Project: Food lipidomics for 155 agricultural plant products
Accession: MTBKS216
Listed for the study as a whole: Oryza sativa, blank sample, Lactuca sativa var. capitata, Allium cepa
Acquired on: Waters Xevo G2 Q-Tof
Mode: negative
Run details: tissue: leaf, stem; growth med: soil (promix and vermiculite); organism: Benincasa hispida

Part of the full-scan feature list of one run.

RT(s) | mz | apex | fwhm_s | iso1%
354 | 952.737 | 3.4e2 | 7 | -
354 | 123.058 | 2.0e2 | 5 | -
355 | 1030.739 | 6.3e2 | 3 | -
355 | 895.669 | 4.7e2 | 3 | 76
355 | 695.472 | 3.8e2 | 4 | -
355 | 199.801 | 3.7e2 | 5 | -
355 | 485.289 | 2.0e2 | 5 | -
355 | 754.653 | 2.0e2 | 6 | -
355 | 748.658 | 5.2e2 | 3 | -
355 | 939.543 | 4.0e2 | 5 | -
355 | 800.552 | 3.4e2 | 7 | -
355 | 954.529 | 2.6e2 | 5 | -
356 | 888.675 | 4.7e2 | 4 | 78
356 | 144.919 | 3.2e2 | 5 | -
356 | 1031.727 | 2.5e2 | 2 | -
356 | 899.707 | 7.5e2 | 3 | -
356 | 669.458 | 4.7e2 | 7 | -
356 | 915.686 | 3.8e2 | 6 | -
356 | 750.645 | 2.8e2 | 3 | -
356 | 195.816 | 2.7e2 | 4 | -
356 | 127.050 | 2.3e2 | 3 | -
357 | 792.594 | 4.8e2 | 6 | -
357 | 902.645 | 2.8e2 | 5 | -
357 | 749.643 | 2.3e2 | 6 | -
358 | 134.896 | 3.7e2 | 5 | -
359 | 876.636 | 4.9e2 | 4 | -
359 | 136.053 | 4.0e2 | 6 | -
359 | 1090.735 | 3.8e2 | 6 | -
359 | 134.893 | 2.7e2 | 24 | -
359 | 692.442 | 2.6e2 | 4 | -
359 | 913.676 | 2.2e2 | 6 | -
359 | 694.463 | 3.2e2 | 5 | -
360 | 842.603 | 4.4e2 | 4 | -
360 | 782.603 | 3.3e2 | 3 | -
360 | 923.711 | 3.0e2 | 6 | -
360 | 978.762 | 2.2e2 | 5 | -
360 | 521.496 | 4.4e2 | 5 | -
360 | 320.718 | 2.7e2 | 5 | -
360 | 514.506 | 2.2e2 | 4 | -
361 | 587.509 | 2.3e2 | 5 | -
